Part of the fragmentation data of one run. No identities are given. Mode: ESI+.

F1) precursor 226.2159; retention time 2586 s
MZ 208.1954 | RelativeIntensity 278
MZ 180.2034 | RelativeIntensity 41
MZ 167.2188 | RelativeIntensity 999
MZ 166.1012 | RelativeIntensity 569
MZ 155.1570 | RelativeIntensity 46
MZ 150.1165 | RelativeIntensity 220
MZ 141.1877 | RelativeIntensity 106
MZ 138.1243 | RelativeIntensity 43
MZ 100.1183 | RelativeIntensity 147
MZ 86.1004 | RelativeIntensity 189

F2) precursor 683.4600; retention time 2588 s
MZ 666.4598 | RelativeIntensity 124
MZ 665.6694 | RelativeIntensity 428
MZ 664.8640 | RelativeIntensity 158
MZ 625.6519 | RelativeIntensity 94
MZ 596.8018 | RelativeIntensity 93
MZ 585.5739 | RelativeIntensity 173
MZ 552.7139 | RelativeIntensity 463
MZ 429.1978 | RelativeIntensity 999
MZ 355.1587 | RelativeIntensity 114
MZ 341.1248 | RelativeIntensity 143

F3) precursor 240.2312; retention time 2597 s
MZ 223.2357 | RelativeIntensity 266
MZ 222.2133 | RelativeIntensity 180
MZ 198.1479 | RelativeIntensity 41
MZ 182.1927 | RelativeIntensity 34
MZ 181.1689 | RelativeIntensity 999
MZ 180.1870 | RelativeIntensity 101
MZ 153.1533 | RelativeIntensity 16
MZ 141.1855 | RelativeIntensity 95
MZ 114.1379 | RelativeIntensity 17
MZ 100.1124 | RelativeIntensity 339

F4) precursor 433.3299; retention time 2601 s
MZ 415.3369 | RelativeIntensity 145
MZ 322.8423 | RelativeIntensity 149
MZ 320.9260 | RelativeIntensity 174
MZ 293.1368 | RelativeIntensity 187
MZ 289.1188 | RelativeIntensity 999
MZ 275.1480 | RelativeIntensity 942
MZ 149.0045 | RelativeIntensity 206
MZ 141.0565 | RelativeIntensity 512
MZ 127.0820 | RelativeIntensity 488
MZ 85.1002 | RelativeIntensity 274

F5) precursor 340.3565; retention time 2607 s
MZ 325.1149 | RelativeIntensity 90
MZ 323.3235 | RelativeIntensity 466
MZ 322.2977 | RelativeIntensity 999
MZ 312.2669 | RelativeIntensity 152
MZ 298.3630 | RelativeIntensity 171
MZ 294.3103 | RelativeIntensity 93
MZ 283.3377 | RelativeIntensity 237
MZ 282.3466 | RelativeIntensity 163
MZ 281.2945 | RelativeIntensity 203
MZ 101.1260 | RelativeIntensity 94

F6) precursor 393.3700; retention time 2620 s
MZ 375.3603 | RelativeIntensity 754
MZ 183.1373 | RelativeIntensity 999
MZ 151.1475 | RelativeIntensity 329
MZ 137.1320 | RelativeIntensity 805
MZ 123.1164 | RelativeIntensity 673
MZ 113.0594 | RelativeIntensity 333
MZ 111.1165 | RelativeIntensity 424
MZ 109.1008 | RelativeIntensity 692
MZ 97.1009 | RelativeIntensity 378
MZ 95.0853 | RelativeIntensity 542

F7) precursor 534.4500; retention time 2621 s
MZ 516.4860 | RelativeIntensity 674
MZ 510.8750 | RelativeIntensity 491
MZ 474.8672 | RelativeIntensity 999
MZ 448.1892 | RelativeIntensity 482
MZ 355.7619 | RelativeIntensity 505
MZ 349.9019 | RelativeIntensity 498
MZ 292.9048 | RelativeIntensity 499
MZ 190.0612 | RelativeIntensity 547
MZ 121.1014 | RelativeIntensity 525
MZ 99.0439 | RelativeIntensity 566

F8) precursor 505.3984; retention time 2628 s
MZ 497.0459 | RelativeIntensity 369
MZ 488.5528 | RelativeIntensity 165
MZ 487.4940 | RelativeIntensity 999
MZ 447.4187 | RelativeIntensity 150
MZ 445.5172 | RelativeIntensity 228
MZ 417.2703 | RelativeIntensity 109
MZ 283.0811 | RelativeIntensity 66
MZ 282.2375 | RelativeIntensity 78
MZ 281.1857 | RelativeIntensity 86
MZ 177.2245 | RelativeIntensity 69

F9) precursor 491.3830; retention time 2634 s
MZ 483.5331 | RelativeIntensity 55
MZ 482.8267 | RelativeIntensity 101
MZ 474.3136 | RelativeIntensity 142
MZ 473.4071 | RelativeIntensity 999
MZ 445.1848 | RelativeIntensity 53
MZ 433.3505 | RelativeIntensity 99
MZ 431.3726 | RelativeIntensity 239
MZ 417.4304 | RelativeIntensity 100
MZ 403.3660 | RelativeIntensity 71
MZ 391.4075 | RelativeIntensity 67

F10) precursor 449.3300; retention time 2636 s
MZ 432.4479 | RelativeIntensity 133
MZ 431.4514 | RelativeIntensity 999
MZ 413.4864 | RelativeIntensity 218
MZ 391.4192 | RelativeIntensity 126
MZ 309.2749 | RelativeIntensity 472
MZ 308.2411 | RelativeIntensity 344
MZ 291.2565 | RelativeIntensity 230
MZ 290.1887 | RelativeIntensity 222
MZ 142.1241 | RelativeIntensity 236
MZ 141.1481 | RelativeIntensity 348

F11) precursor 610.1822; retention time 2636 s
MZ 418.9936 | RelativeIntensity 69
MZ 415.0349 | RelativeIntensity 94
MZ 400.9832 | RelativeIntensity 108
MZ 355.0686 | RelativeIntensity 999
MZ 299.0605 | RelativeIntensity 203
MZ 285.0085 | RelativeIntensity 261
MZ 281.0501 | RelativeIntensity 136
MZ 239.0940 | RelativeIntensity 146
MZ 221.0834 | RelativeIntensity 262
MZ 149.0443 | RelativeIntensity 158

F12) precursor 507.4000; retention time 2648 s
MZ 490.5095 | RelativeIntensity 107
MZ 489.4582 | RelativeIntensity 999
MZ 477.5671 | RelativeIntensity 63
MZ 471.5289 | RelativeIntensity 107
MZ 461.5320 | RelativeIntensity 70
MZ 449.2654 | RelativeIntensity 63
MZ 448.4080 | RelativeIntensity 65
MZ 447.3363 | RelativeIntensity 146
MZ 357.2363 | RelativeIntensity 53
MZ 253.1836 | RelativeIntensity 63

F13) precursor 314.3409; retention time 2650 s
MZ 297.2726 | RelativeIntensity 42
MZ 296.3610 | RelativeIntensity 999

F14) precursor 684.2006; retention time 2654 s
MZ 359.0271 | RelativeIntensity 999
MZ 355.0688 | RelativeIntensity 275
MZ 341.0164 | RelativeIntensity 610
MZ 299.0607 | RelativeIntensity 215
MZ 285.0085 | RelativeIntensity 427
MZ 281.0497 | RelativeIntensity 170
MZ 239.0939 | RelativeIntensity 220
MZ 225.0421 | RelativeIntensity 471
MZ 221.0834 | RelativeIntensity 433
MZ 149.0443 | RelativeIntensity 610

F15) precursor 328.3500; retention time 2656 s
MZ 311.2979 | RelativeIntensity 999
MZ 310.2628 | RelativeIntensity 854
MZ 282.2354 | RelativeIntensity 215
MZ 268.2524 | RelativeIntensity 419
MZ 253.0567 | RelativeIntensity 238
MZ 252.0963 | RelativeIntensity 156
MZ 251.1316 | RelativeIntensity 191
MZ 228.2619 | RelativeIntensity 300
MZ 216.1707 | RelativeIntensity 242
MZ 123.0628 | RelativeIntensity 128

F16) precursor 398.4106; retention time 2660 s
MZ 381.3058 | RelativeIntensity 759
MZ 380.3546 | RelativeIntensity 813
MZ 363.3526 | RelativeIntensity 76
MZ 353.4063 | RelativeIntensity 140
MZ 352.3911 | RelativeIntensity 97
MZ 342.4153 | RelativeIntensity 158
MZ 339.1679 | RelativeIntensity 112
MZ 338.2334 | RelativeIntensity 84
MZ 299.1246 | RelativeIntensity 999
MZ 199.0966 | RelativeIntensity 94

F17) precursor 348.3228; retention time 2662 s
MZ 331.2829 | RelativeIntensity 999
MZ 330.3322 | RelativeIntensity 916
MZ 320.3098 | RelativeIntensity 124
MZ 313.1817 | RelativeIntensity 410
MZ 288.2001 | RelativeIntensity 92
MZ 271.2690 | RelativeIntensity 101
MZ 243.2365 | RelativeIntensity 125
MZ 235.2331 | RelativeIntensity 91
MZ 167.1075 | RelativeIntensity 114
MZ 86.0892 | RelativeIntensity 112

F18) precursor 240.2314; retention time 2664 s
MZ 223.2805 | RelativeIntensity 114
MZ 222.1584 | RelativeIntensity 172
MZ 204.1604 | RelativeIntensity 29
MZ 184.1790 | RelativeIntensity 34
MZ 182.1134 | RelativeIntensity 42
MZ 181.1399 | RelativeIntensity 999
MZ 164.0992 | RelativeIntensity 177
MZ 136.1387 | RelativeIntensity 91
MZ 100.1114 | RelativeIntensity 290
MZ 86.1145 | RelativeIntensity 46

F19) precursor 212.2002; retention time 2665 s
MZ 195.1686 | RelativeIntensity 543
MZ 194.1232 | RelativeIntensity 726
MZ 170.1652 | RelativeIntensity 232
MZ 166.1074 | RelativeIntensity 188
MZ 154.1955 | RelativeIntensity 499
MZ 153.1520 | RelativeIntensity 543
MZ 141.1513 | RelativeIntensity 812
MZ 140.0370 | RelativeIntensity 140
MZ 86.0913 | RelativeIntensity 999
MZ 72.0841 | RelativeIntensity 595

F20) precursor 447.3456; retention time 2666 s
MZ 431.1425 | RelativeIntensity 26
MZ 307.9878 | RelativeIntensity 14
MZ 307.1598 | RelativeIntensity 999
MZ 289.1412 | RelativeIntensity 703
MZ 287.3600 | RelativeIntensity 14
MZ 166.9816 | RelativeIntensity 54
MZ 148.9920 | RelativeIntensity 54
MZ 141.0601 | RelativeIntensity 885
MZ 99.0752 | RelativeIntensity 206
MZ 85.1129 | RelativeIntensity 295

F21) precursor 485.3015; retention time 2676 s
MZ 485.3053 | RelativeIntensity 999
MZ 425.2939 | RelativeIntensity 753
MZ 418.2672 | RelativeIntensity 278
MZ 367.2386 | RelativeIntensity 257
MZ 365.2685 | RelativeIntensity 480
MZ 247.1089 | RelativeIntensity 308
MZ 195.0971 | RelativeIntensity 332
MZ 149.0586 | RelativeIntensity 329
MZ 133.0854 | RelativeIntensity 304
MZ 124.1217 | RelativeIntensity 253

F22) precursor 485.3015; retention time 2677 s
MZ 477.1347 | RelativeIntensity 255
MZ 468.4786 | RelativeIntensity 574
MZ 467.4269 | RelativeIntensity 999
MZ 427.4048 | RelativeIntensity 187
MZ 426.4328 | RelativeIntensity 194
MZ 425.3466 | RelativeIntensity 546
MZ 424.7303 | RelativeIntensity 100
MZ 397.3369 | RelativeIntensity 136
MZ 359.2938 | RelativeIntensity 101
MZ 353.4069 | RelativeIntensity 138

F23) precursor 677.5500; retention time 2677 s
MZ 443.2331 | RelativeIntensity 13
MZ 186.0773 | RelativeIntensity 118
MZ 185.0764 | RelativeIntensity 284
MZ 184.0728 | RelativeIntensity 999
MZ 124.9994 | RelativeIntensity 54
MZ 104.1070 | RelativeIntensity 11

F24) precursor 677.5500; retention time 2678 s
MZ 660.6633 | RelativeIntensity 61
MZ 659.6843 | RelativeIntensity 352
MZ 622.5276 | RelativeIntensity 30
MZ 621.5303 | RelativeIntensity 73
MZ 619.4312 | RelativeIntensity 46
MZ 617.4598 | RelativeIntensity 42
MZ 555.5271 | RelativeIntensity 83
MZ 186.1025 | RelativeIntensity 143
MZ 185.0286 | RelativeIntensity 293
MZ 184.0350 | RelativeIntensity 999

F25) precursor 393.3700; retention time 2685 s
MZ 375.3609 | RelativeIntensity 370
MZ 183.1375 | RelativeIntensity 503
MZ 165.1634 | RelativeIntensity 361
MZ 151.1478 | RelativeIntensity 477
MZ 137.1322 | RelativeIntensity 972
MZ 123.1166 | RelativeIntensity 999
MZ 111.1167 | RelativeIntensity 417
MZ 109.1010 | RelativeIntensity 907
MZ 97.1011 | RelativeIntensity 463
MZ 95.0854 | RelativeIntensity 667

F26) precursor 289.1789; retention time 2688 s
MZ 272.2453 | RelativeIntensity 309
MZ 271.2508 | RelativeIntensity 999
MZ 245.1786 | RelativeIntensity 123
MZ 243.1890 | RelativeIntensity 194
MZ 229.1824 | RelativeIntensity 259
MZ 215.2425 | RelativeIntensity 179
MZ 203.1479 | RelativeIntensity 106
MZ 161.1815 | RelativeIntensity 96
MZ 123.0846 | RelativeIntensity 121
MZ 106.1088 | RelativeIntensity 204

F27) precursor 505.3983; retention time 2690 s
MZ 497.4413 | RelativeIntensity 94
MZ 487.3546 | RelativeIntensity 999
MZ 467.3822 | RelativeIntensity 59
MZ 449.5327 | RelativeIntensity 57
MZ 445.4030 | RelativeIntensity 174
MZ 431.4762 | RelativeIntensity 89
MZ 391.4499 | RelativeIntensity 75
MZ 351.3419 | RelativeIntensity 62
MZ 283.1189 | RelativeIntensity 112
MZ 281.0147 | RelativeIntensity 63

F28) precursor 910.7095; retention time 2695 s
MZ 893.6781 | RelativeIntensity 340
MZ 892.7461 | RelativeIntensity 509
MZ 875.0491 | RelativeIntensity 525
MZ 843.2610 | RelativeIntensity 331
MZ 841.7047 | RelativeIntensity 420
MZ 823.5081 | RelativeIntensity 570
MZ 816.3376 | RelativeIntensity 346
MZ 650.7066 | RelativeIntensity 999
MZ 649.6454 | RelativeIntensity 401
MZ 608.4891 | RelativeIntensity 308

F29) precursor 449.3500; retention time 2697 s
MZ 431.4118 | RelativeIntensity 488
MZ 309.1909 | RelativeIntensity 722
MZ 308.1479 | RelativeIntensity 559
MZ 291.1454 | RelativeIntensity 999
MZ 290.1558 | RelativeIntensity 804
MZ 289.1159 | RelativeIntensity 394
MZ 142.0677 | RelativeIntensity 784
MZ 141.0703 | RelativeIntensity 991
MZ 99.0644 | RelativeIntensity 304
MZ 85.0806 | RelativeIntensity 351

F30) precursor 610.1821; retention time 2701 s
MZ 418.9938 | RelativeIntensity 146
MZ 400.9836 | RelativeIntensity 264
MZ 355.0688 | RelativeIntensity 999
MZ 299.0608 | RelativeIntensity 466
MZ 285.0087 | RelativeIntensity 943
MZ 281.0502 | RelativeIntensity 312
MZ 266.9983 | RelativeIntensity 173
MZ 239.0941 | RelativeIntensity 286
MZ 221.0836 | RelativeIntensity 540
MZ 149.0444 | RelativeIntensity 457

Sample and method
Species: Homo sapiens
Acquired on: LTQ Orbitrap Velos
Run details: method: lipidomics LC-MS/MS, HSST3 column, positive mode; material: primary lung fibroblasts; treatment: icMERS-CoV infection; time: 0 h
Project: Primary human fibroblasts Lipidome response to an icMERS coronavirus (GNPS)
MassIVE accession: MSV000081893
